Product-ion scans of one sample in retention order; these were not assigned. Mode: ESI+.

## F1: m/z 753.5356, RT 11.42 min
117.096 58
175.137 53
395.254 50
409.268 52
438.292 43
447.295 57
453.298 49
467.310 48
496.330 44
505.337 59
511.339 43
621.425 45
706.153 92
706.490 73
706.820 59
709.472 47
750.179 43
750.517 100

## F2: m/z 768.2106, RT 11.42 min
117.096 72
175.137 100
186.128 60
233.180 57
409.270 58
417.266 58
438.290 68
447.295 65
463.291 61
467.311 58
475.306 71
504.335 71
505.337 58
563.381 60
591.393 64
621.422 61
737.506 76
753.499 66

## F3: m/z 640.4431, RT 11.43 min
115.080 89
166.097 95
175.138 77
409.275 85
410.272 66
438.292 98
447.293 87
460.304 79
467.314 100
475.301 95
489.329 93
497.326 73
525.352 94
548.366 70
555.372 84
617.408 78
621.416 74
638.433 69

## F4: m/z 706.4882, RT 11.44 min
117.096 4
175.138 3
380.251 5
389.253 5
409.271 7
438.292 7
438.793 4
447.296 7
467.313 7
467.814 4
496.333 7
505.337 6
525.355 4
554.374 3
563.380 5
621.421 6
679.462 6
706.489 100

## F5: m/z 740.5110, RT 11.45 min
117.097 5
375.241 5
389.256 5
438.292 7
447.294 5
467.313 6
489.327 6
489.831 5
491.323 5
496.337 5
563.379 4
621.422 6
720.825 13
721.163 11
721.498 10
723.488 5
737.507 7
740.512 100

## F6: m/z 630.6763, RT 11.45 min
158.969 8
226.955 16
380.258 4
389.250 4
402.260 6
431.284 4
438.288 7
460.298 4
489.329 5
490.326 4
496.335 4
525.361 5
547.377 4
554.376 4
576.396 4
583.397 3
621.420 5
630.675 100

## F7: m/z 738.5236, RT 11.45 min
117.096 26
175.138 24
438.290 23
447.295 18
460.304 25
467.311 22
489.323 19
496.333 18
505.331 14
518.345 15
563.375 22
621.417 18
720.830 23
735.506 59
735.841 100
736.173 64
736.507 39
736.846 15

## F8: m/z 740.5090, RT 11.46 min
117.095 7
175.137 5
380.251 6
402.265 5
409.272 7
431.280 7
438.290 5
447.297 8
460.303 6
467.309 6
489.326 6
547.367 5
679.463 5
720.830 8
721.162 11
721.494 6
737.502 9
740.510 100

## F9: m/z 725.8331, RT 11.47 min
175.137 8
389.254 9
409.269 7
438.291 10
447.295 8
467.312 9
496.332 9
505.337 8
525.350 7
563.379 8
679.465 7
706.152 50
706.487 63
706.821 38
707.157 12
722.168 11
722.496 9
725.834 100

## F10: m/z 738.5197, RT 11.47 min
117.096 49
157.126 38
175.138 42
409.267 33
431.282 32
438.290 35
447.294 40
460.303 35
489.322 33
505.334 39
621.416 36
720.830 33
723.486 40
735.464 55
735.504 100
735.840 85
736.173 65
736.497 54

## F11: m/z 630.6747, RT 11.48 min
90.981 5
158.970 13
226.954 19
380.251 4
389.253 4
409.281 4
431.280 5
432.273 4
438.292 6
446.288 4
447.295 6
460.301 4
467.305 4
490.319 4
496.330 5
525.354 5
629.095 5
630.675 100

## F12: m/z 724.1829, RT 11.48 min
175.138 5
409.268 5
438.292 6
447.293 6
467.311 8
496.332 6
621.416 6
679.461 6
706.154 20
706.487 20
706.823 12
720.828 68
721.163 100
721.497 67
721.831 30
722.166 13
722.234 7
722.494 8

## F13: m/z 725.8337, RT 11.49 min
117.095 6
380.249 8
389.254 7
409.267 8
438.294 11
447.295 9
467.309 10
496.334 7
505.337 8
525.355 6
563.378 7
621.419 7
679.461 7
706.154 30
706.489 37
706.825 19
707.156 9
725.835 100

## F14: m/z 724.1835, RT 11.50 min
409.267 8
438.292 12
447.295 11
467.313 11
496.334 8
505.337 9
563.379 9
621.416 8
679.457 8
706.156 28
706.487 22
706.819 12
720.829 70
721.163 100
721.498 70
721.833 37
722.164 12
722.486 8

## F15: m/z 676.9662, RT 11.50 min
117.095 42
133.091 49
175.136 40
417.270 44
438.292 67
467.317 45
468.303 57
505.332 39
525.352 57
525.855 47
526.345 50
563.366 46
674.452 52
674.705 100
674.950 63
675.200 39
675.455 59
676.958 79

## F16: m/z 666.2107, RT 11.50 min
117.095 15
226.954 25
409.267 15
438.288 17
467.312 17
475.305 12
496.334 16
525.354 21
554.376 13
562.375 13
583.393 16
612.420 14
663.443 40
663.691 39
663.948 41
664.195 18
664.447 15
666.208 100

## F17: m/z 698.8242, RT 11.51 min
117.096 80
175.137 59
313.201 40
380.250 45
389.255 45
409.270 63
438.293 67
447.295 100
467.313 88
496.332 45
505.339 85
525.352 46
563.379 76
621.420 71
679.459 55
695.228 62
695.477 70
695.730 57

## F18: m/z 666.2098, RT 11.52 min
117.096 16
226.956 17
380.250 13
409.268 19
438.293 17
447.295 15
467.311 24
496.331 15
505.332 13
525.354 20
525.854 13
554.374 17
554.877 13
663.444 24
663.697 39
663.941 30
664.196 13
666.208 100

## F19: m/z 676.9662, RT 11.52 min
117.096 44
133.090 45
175.137 60
409.269 51
410.261 43
439.286 57
467.313 79
468.300 64
489.320 42
496.331 65
525.352 52
554.365 56
555.364 46
642.422 44
674.701 100
674.952 65
675.446 52
676.968 68

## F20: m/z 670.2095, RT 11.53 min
226.953 7
388.248 4
409.267 4
438.290 4
447.295 5
467.813 4
496.332 6
554.370 6
666.464 5
666.711 18
666.949 55
667.199 100
667.448 67
667.700 40
667.947 17
668.199 6
668.447 5
670.207 59

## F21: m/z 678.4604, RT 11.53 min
117.096 7
381.240 8
409.271 8
417.262 7
438.289 12
447.290 11
461.292 9
467.310 10
467.807 7
496.330 11
505.335 9
526.338 7
584.383 11
621.411 9
675.445 11
675.950 10
676.959 26
678.453 100

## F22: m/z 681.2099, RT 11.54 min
117.095 5
380.247 6
467.313 4
497.326 4
505.335 5
583.896 5
666.950 5
667.194 8
667.450 6
677.718 4
677.953 57
678.205 100
678.455 83
678.705 55
678.956 28
679.208 7
679.460 9
681.215 56

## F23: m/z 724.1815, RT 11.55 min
380.249 38
389.252 41
409.268 37
438.288 42
447.294 52
467.310 39
505.337 42
525.351 35
554.373 37
563.378 35
621.417 42
679.460 45
706.153 49
706.483 44
720.826 68
721.162 100
721.498 73
721.830 36

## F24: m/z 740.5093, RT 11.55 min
117.095 4
380.250 4
389.250 3
402.261 5
409.269 5
431.281 5
431.785 3
438.290 4
447.296 4
460.303 4
467.310 5
489.326 6
496.331 4
525.352 3
679.460 4
723.488 3
737.500 6
740.509 100

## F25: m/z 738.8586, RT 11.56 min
117.096 98
175.137 87
389.253 73
402.264 72
409.266 66
431.282 77
433.278 64
438.292 83
447.295 66
460.302 100
467.312 82
489.323 79
518.345 76
525.351 66
563.378 76
621.417 66
665.443 64
736.743 90

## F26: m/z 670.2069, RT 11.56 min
226.954 6
409.266 3
496.331 5
496.835 4
504.332 3
525.356 4
620.412 3
656.188 5
656.442 4
666.455 8
666.710 21
666.948 58
667.197 100
667.447 69
667.697 42
667.951 20
668.204 6
670.207 63

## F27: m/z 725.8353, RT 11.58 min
117.095 4
175.137 5
380.248 6
389.252 6
409.270 7
438.290 8
447.296 8
467.312 9
496.332 8
496.831 4
505.336 6
525.354 6
563.378 6
621.421 5
679.460 6
706.153 6
706.485 5
725.834 100

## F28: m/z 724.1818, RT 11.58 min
117.096 70
175.137 48
186.127 50
380.251 59
389.253 65
409.271 79
438.290 100
447.296 96
467.311 83
496.333 85
505.336 65
525.354 59
563.378 65
621.419 67
679.461 80
720.831 59
721.161 80
721.499 58

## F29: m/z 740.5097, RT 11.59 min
117.097 3
375.241 3
389.254 4
402.262 4
409.271 4
431.282 4
433.279 3
438.293 5
447.291 3
460.303 5
467.310 4
489.322 4
496.334 4
518.345 4
679.459 4
723.487 4
737.503 5
740.510 100

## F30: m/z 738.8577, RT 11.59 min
117.096 91
175.137 85
409.271 67
431.283 98
433.278 80
438.291 76
447.293 87
460.305 100
467.309 78
489.327 91
505.335 81
518.347 88
547.367 71
665.447 74
679.460 66
723.486 70
736.496 81
736.741 88

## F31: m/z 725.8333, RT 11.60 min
117.095 5
380.248 5
389.253 7
409.269 7
438.290 9
438.792 4
447.294 7
467.311 9
467.812 4
496.332 9
496.833 3
505.335 6
525.353 6
554.373 4
563.376 4
621.416 6
679.460 7
725.833 100

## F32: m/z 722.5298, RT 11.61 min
117.096 55
175.136 44
380.249 72
389.253 72
409.269 71
409.771 43
438.291 99
438.791 50
447.296 88
467.311 100
496.331 90
496.833 52
505.336 67
525.352 68
554.374 51
563.378 53
621.418 65
679.461 82

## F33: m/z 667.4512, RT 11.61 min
158.966 8
226.956 15
380.249 8
389.254 8
409.271 8
417.268 8
438.292 11
467.312 11
496.331 16
496.836 7
525.352 7
525.852 8
533.352 7
554.372 11
554.875 8
583.392 11
621.414 7
667.448 100

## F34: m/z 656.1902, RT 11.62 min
117.094 6
380.250 5
395.256 5
409.265 6
424.276 5
438.293 5
447.288 4
467.311 5
482.320 5
511.335 5
540.356 4
554.870 5
563.375 4
584.392 5
652.685 8
653.183 5
654.434 4
656.191 100

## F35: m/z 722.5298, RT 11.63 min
117.096 50
175.137 37
186.129 39
380.250 69
389.254 58
409.270 88
438.291 91
438.793 43
447.295 77
467.311 100
467.812 38
496.334 89
496.834 43
505.334 63
525.354 65
563.378 67
621.421 53
679.462 67

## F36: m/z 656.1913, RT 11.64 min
117.097 5
175.137 4
409.269 4
438.290 5
447.284 5
453.298 5
460.299 4
467.310 4
496.333 4
497.322 5
504.340 4
511.338 7
525.352 5
540.358 5
554.377 5
569.379 4
651.428 4
656.193 100

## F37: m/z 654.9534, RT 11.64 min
117.096 63
226.957 60
395.751 55
438.293 70
467.308 50
467.814 54
496.336 55
511.338 63
525.856 69
534.345 50
540.357 52
569.378 72
621.415 67
651.443 84
652.435 80
652.680 100
652.935 62
653.190 53

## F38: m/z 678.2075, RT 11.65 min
117.097 8
409.274 5
438.286 8
438.791 5
447.299 5
467.311 7
467.806 5
496.335 9
496.830 6
518.342 5
525.351 8
554.374 10
554.872 6
583.397 5
621.427 6
675.449 5
675.956 5
678.206 100

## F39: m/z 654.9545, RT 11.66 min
117.096 72
175.137 73
409.269 74
424.278 69
432.271 68
467.312 88
482.313 70
496.339 83
519.340 78
525.355 94
540.354 81
554.372 97
569.384 72
621.425 84
651.432 80
651.773 77
652.435 93
652.688 100

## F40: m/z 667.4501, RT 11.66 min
117.095 9
226.955 11
380.252 8
409.268 12
438.291 19
447.297 11
467.310 12
467.815 9
496.335 14
496.833 10
525.356 14
525.860 8
554.375 10
554.879 10
612.421 9
621.419 8
641.434 8
667.450 100

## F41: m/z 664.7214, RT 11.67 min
117.095 79
226.956 57
380.253 84
409.269 52
409.774 50
438.294 62
438.796 39
447.293 58
460.305 53
467.312 68
496.330 100
496.838 62
525.353 64
554.374 92
563.380 49
583.398 62
621.416 65
645.184 68

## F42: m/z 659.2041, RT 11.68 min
226.958 3
380.252 4
389.251 3
409.272 5
438.288 4
447.299 4
467.314 4
467.815 3
496.334 3
525.355 3
655.943 52
656.193 100
656.444 80
656.693 48
656.949 18
657.203 8
657.448 6
659.201 45

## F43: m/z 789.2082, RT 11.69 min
117.096 5
157.128 4
359.227 4
409.273 4
417.264 3
447.293 4
467.316 4
475.312 4
475.812 4
504.331 4
533.351 3
533.855 3
591.392 3
725.834 3
737.513 4
740.514 5
786.022 4
789.211 100

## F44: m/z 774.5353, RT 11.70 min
117.095 5
226.955 4
438.289 7
447.295 4
453.300 4
467.312 5
482.320 4
496.334 4
505.339 3
511.338 4
540.359 4
679.464 3
725.503 7
725.835 10
726.172 6
737.501 3
767.516 3
774.536 100

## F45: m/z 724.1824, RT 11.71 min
117.096 64
175.137 42
380.249 65
389.252 68
409.269 82
438.291 100
438.792 52
447.295 92
467.310 88
467.814 51
496.331 74
496.833 44
505.336 71
525.354 61
554.375 53
563.377 73
621.419 74
679.461 81

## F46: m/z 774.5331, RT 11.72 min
99.085 3
117.096 5
226.954 4
389.253 4
395.252 3
409.271 3
424.278 4
467.312 4
482.318 5
496.328 5
511.336 5
525.354 4
540.357 3
725.494 6
725.836 12
726.170 5
737.503 5
774.532 100

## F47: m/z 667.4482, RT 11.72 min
158.968 9
175.137 9
226.954 15
380.248 13
389.250 12
409.269 16
438.289 12
438.790 9
447.296 11
467.311 15
467.817 9
496.329 17
496.833 9
525.352 12
525.854 9
554.371 9
612.418 9
667.448 100

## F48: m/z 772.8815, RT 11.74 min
117.094 56
157.127 42
175.138 47
226.956 83
395.254 64
409.267 54
419.263 50
438.293 47
467.308 55
482.315 43
496.332 52
511.337 52
525.352 48
709.476 45
725.498 89
725.834 100
726.168 62
737.495 41

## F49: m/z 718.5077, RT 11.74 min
117.095 74
175.137 74
186.128 40
380.247 47
389.254 80
409.270 92
438.289 80
447.294 99
467.308 100
496.332 68
505.336 84
525.352 59
554.375 45
563.375 68
621.421 72
679.460 67
714.974 58
715.227 55

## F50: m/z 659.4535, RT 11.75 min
409.263 5
438.291 4
447.294 5
467.310 6
496.333 6
525.350 5
644.933 4
645.181 8
645.437 5
655.940 70
656.189 91
656.354 4
656.441 100
656.692 49
656.945 16
657.186 11
657.446 6
659.450 55

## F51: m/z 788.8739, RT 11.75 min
117.096 8
157.128 6
409.268 7
438.295 6
446.286 6
447.294 5
467.307 6
496.334 6
504.331 5
533.354 6
563.380 6
591.393 5
621.414 5
679.457 4
725.497 5
725.828 4
785.520 6
788.875 100

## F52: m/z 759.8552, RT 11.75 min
117.095 5
186.126 5
226.955 4
389.255 4
431.282 6
433.284 4
438.289 5
447.295 4
460.302 4
489.327 5
496.328 5
525.352 7
740.173 10
740.509 13
740.847 9
756.502 4
757.000 5
759.858 100

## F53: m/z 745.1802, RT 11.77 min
186.128 7
409.270 9
438.293 8
438.793 7
447.293 6
467.310 7
496.333 6
496.835 6
525.351 8
725.500 47
725.836 47
726.166 28
726.505 11
737.507 6
741.512 10
743.003 5
743.258 6
745.180 100

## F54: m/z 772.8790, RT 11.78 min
117.095 58
157.126 58
175.137 50
226.954 71
409.271 60
424.276 39
438.290 46
453.299 48
467.311 42
511.336 53
525.354 46
540.361 60
563.384 42
621.417 39
725.500 72
725.835 100
726.167 72
767.518 40

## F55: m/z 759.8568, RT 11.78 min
117.095 6
409.268 4
431.282 4
447.299 4
460.808 4
467.309 6
489.322 5
496.334 5
518.348 5
547.364 4
576.385 4
621.423 3
737.505 4
740.173 3
740.508 6
756.495 5
757.000 4
759.858 100

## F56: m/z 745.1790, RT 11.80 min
380.248 6
409.269 8
438.287 7
447.294 6
467.312 9
467.814 6
496.334 7
496.834 6
505.336 6
525.352 7
554.376 7
679.458 5
725.499 28
725.833 26
726.170 14
726.500 7
737.505 8
745.181 100

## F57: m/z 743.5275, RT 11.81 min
117.096 10
380.249 9
409.268 10
438.290 15
467.309 10
496.334 9
554.373 9
621.422 10
679.463 10
725.498 32
725.831 33
726.170 15
737.505 12
740.176 58
740.509 100
740.843 56
741.178 28
741.513 11

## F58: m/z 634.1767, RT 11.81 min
90.983 7
99.088 4
158.968 16
226.955 40
362.924 3
431.282 4
432.290 3
460.804 4
461.294 4
467.309 6
496.328 4
511.842 3
525.346 4
554.374 5
621.419 3
631.398 10
632.409 7
634.178 100

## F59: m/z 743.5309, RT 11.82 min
117.095 16
389.255 16
409.270 18
438.292 21
447.296 15
467.311 25
496.333 17
525.355 16
621.421 19
679.467 19
725.500 37
725.837 32
726.165 17
737.507 20
740.179 78
740.513 100
740.846 71
741.183 27

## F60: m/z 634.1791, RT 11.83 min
90.982 4
158.969 13
226.956 30
362.930 5
380.251 4
403.249 3
409.277 4
438.291 3
453.296 3
467.316 6
490.322 5
496.333 3
518.359 4
525.856 4
554.379 4
631.406 10
632.412 6
634.180 100

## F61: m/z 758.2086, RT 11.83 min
117.097 69
402.264 57
409.270 84
431.282 82
438.291 86
460.302 100
489.324 57
496.332 83
518.352 80
547.366 59
576.385 69
621.426 64
665.450 60
723.492 58
737.500 80
754.518 64
755.516 61
756.498 96

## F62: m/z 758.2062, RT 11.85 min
117.096 100
175.139 64
233.179 58
373.241 61
402.264 73
409.271 68
431.285 68
438.289 81
447.293 65
460.307 59
467.314 72
489.324 75
505.338 59
518.346 60
563.379 63
737.503 73
754.514 70
756.497 91

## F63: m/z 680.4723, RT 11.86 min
389.258 22
447.300 24
475.307 19
482.325 19
496.335 19
540.364 19
562.374 25
612.415 20
666.201 19
676.962 26
677.222 26
677.413 100
677.956 50
678.211 51
678.424 46
678.717 31
678.955 35
680.475 38

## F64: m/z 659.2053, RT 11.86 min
117.096 6
226.954 10
438.297 8
447.298 6
467.317 7
496.334 7
525.356 11
554.879 8
569.383 9
583.399 8
645.186 10
655.945 50
656.192 85
656.442 77
656.696 53
656.950 28
657.200 8
659.204 100

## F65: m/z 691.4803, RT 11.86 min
117.097 44
226.957 52
389.254 47
409.268 49
438.287 63
447.295 46
468.314 42
496.338 61
525.354 46
525.855 51
554.369 52
583.396 52
612.415 47
635.428 42
670.956 64
671.447 46
679.467 45
689.455 100

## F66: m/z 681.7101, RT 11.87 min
117.097 5
175.136 6
380.245 5
402.265 5
446.288 6
447.294 4
453.293 5
475.311 7
496.332 6
526.342 5
554.380 4
649.429 4
666.199 4
678.201 8
678.453 14
678.714 5
679.455 6
681.710 100

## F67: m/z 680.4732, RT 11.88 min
117.097 30
460.300 24
467.314 20
496.333 29
504.325 20
525.351 19
541.356 24
555.365 20
645.180 20
666.219 24
666.465 21
677.214 30
677.413 100
677.958 24
678.206 60
678.416 60
678.455 46
680.468 40

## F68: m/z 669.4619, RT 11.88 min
87.050 9
117.097 7
158.967 10
226.956 19
409.266 9
504.324 7
511.341 7
591.394 8
665.958 65
666.209 100
666.462 92
666.709 66
666.952 55
667.115 7
667.201 46
667.452 30
667.696 15
667.947 9

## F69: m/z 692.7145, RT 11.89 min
99.088 7
117.095 7
226.956 8
380.251 8
409.265 9
439.278 7
447.294 8
467.313 10
496.329 7
525.352 8
554.374 7
554.877 8
583.395 8
583.890 7
584.391 7
641.435 8
689.450 12
692.718 100

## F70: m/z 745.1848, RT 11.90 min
380.251 5
389.254 6
409.273 7
438.291 8
438.793 4
447.297 6
467.313 9
467.814 4
496.334 7
496.835 4
525.354 7
554.376 5
563.378 5
621.422 5
679.464 5
725.837 5
737.502 6
745.184 100

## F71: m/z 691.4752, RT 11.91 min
117.096 79
175.138 56
226.956 52
438.292 51
467.310 65
496.338 54
496.835 44
518.346 49
525.354 68
554.372 63
554.875 47
563.376 44
583.398 52
670.958 100
671.462 43
679.461 56
689.448 73
691.481 96

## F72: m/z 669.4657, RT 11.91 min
87.050 7
99.087 8
117.096 10
157.129 6
158.969 11
226.956 19
402.262 7
446.292 7
621.416 6
665.958 61
666.210 86
666.461 100
666.708 54
666.954 32
667.112 7
667.201 27
667.448 26
667.698 11

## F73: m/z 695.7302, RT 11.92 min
226.955 10
409.272 5
438.292 9
525.354 10
583.394 6
612.418 6
681.461 11
681.713 15
681.963 10
692.225 7
692.463 52
692.718 100
692.969 73
693.068 6
693.220 56
693.474 29
693.719 6
695.726 74

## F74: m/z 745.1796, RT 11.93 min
380.249 4
389.252 6
409.268 8
438.288 8
438.791 4
447.292 6
467.310 8
467.812 5
496.330 9
505.335 5
525.352 6
525.854 4
554.372 5
563.376 4
621.419 5
679.460 5
737.500 6
745.180 100

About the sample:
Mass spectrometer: impact
Run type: pooled QC
Method: LC-MS C18 positive ESI, maXis Impact
Tags: Chagas, fecal, Trypanosoma cruzi
